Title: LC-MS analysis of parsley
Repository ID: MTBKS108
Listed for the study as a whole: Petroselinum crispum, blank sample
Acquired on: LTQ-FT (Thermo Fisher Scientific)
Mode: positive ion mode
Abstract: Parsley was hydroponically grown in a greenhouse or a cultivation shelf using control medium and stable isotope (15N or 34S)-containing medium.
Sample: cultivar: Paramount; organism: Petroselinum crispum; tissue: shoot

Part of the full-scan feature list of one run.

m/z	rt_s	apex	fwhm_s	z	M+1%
696.3865	2639	5.5e4	9	2	71
711.2879	2641	7.5e4	20	1	37
699.2652	2641	7.4e4	30	1	40
571.2600	2643	5.7e4	14	1	24
691.0702	2643	5.0e4	18	-	-
659.1820	2644	7.9e4	19	1	36
776.2398	2644	6.2e4	14	1	38
497.1138	2646	1.1e5	19	1	24
401.1807	2648	7.0e4	22	1	21
614.3041	2648	6.6e4	33	-	-
552.8766	2648	4.6e4	14	-	-
436.2178	2650	1.0e5	22	-	-
614.3140	2651	6.4e4	18	-	-
478.1556	2651	6.2e4	20	1	26
552.8842	2651	5.4e4	16	-	-
691.1020	2651	5.1e4	12	-	-
635.2717	2653	3.9e4	27	1	33
738.2068	2655	6.8e4	19	1	40
614.3209	2655	3.9e4	13	-	-
506.2234	2657	4.8e4	17	1	32
817.2194	2661	1.4e5	14	-	-
685.4010	2661	5.3e4	36	-	-
389.1807	2661	4.9e4	15	1	13
552.8754	2661	4.5e4	19	-	-
482.2233	2661	3.9e4	14	-	-
614.2810	2663	4.8e4	10	-	-
505.2535	2665	8.4e4	13	1	21
550.3225	2665	7.2e4	15	1	26
614.2926	2665	5.9e4	12	-	-
699.3803	2667	4.6e4	45	1	43
475.2175	2667	4.2e4	23	1	22
691.0957	2669	5.1e4	13	-	-
502.6206	2669	4.2e4	7	-	-
476.2128	2669	4.0e4	13	1	22
511.1449	2672	1.3e5	17	1	26
776.2403	2672	8.2e4	13	1	41
552.8927	2672	4.5e4	13	-	-
614.2800	2677	5.3e4	9	-	-
414.2334	2679	1.1e5	11	1	15
810.4330	2679	5.3e4	9	1	34
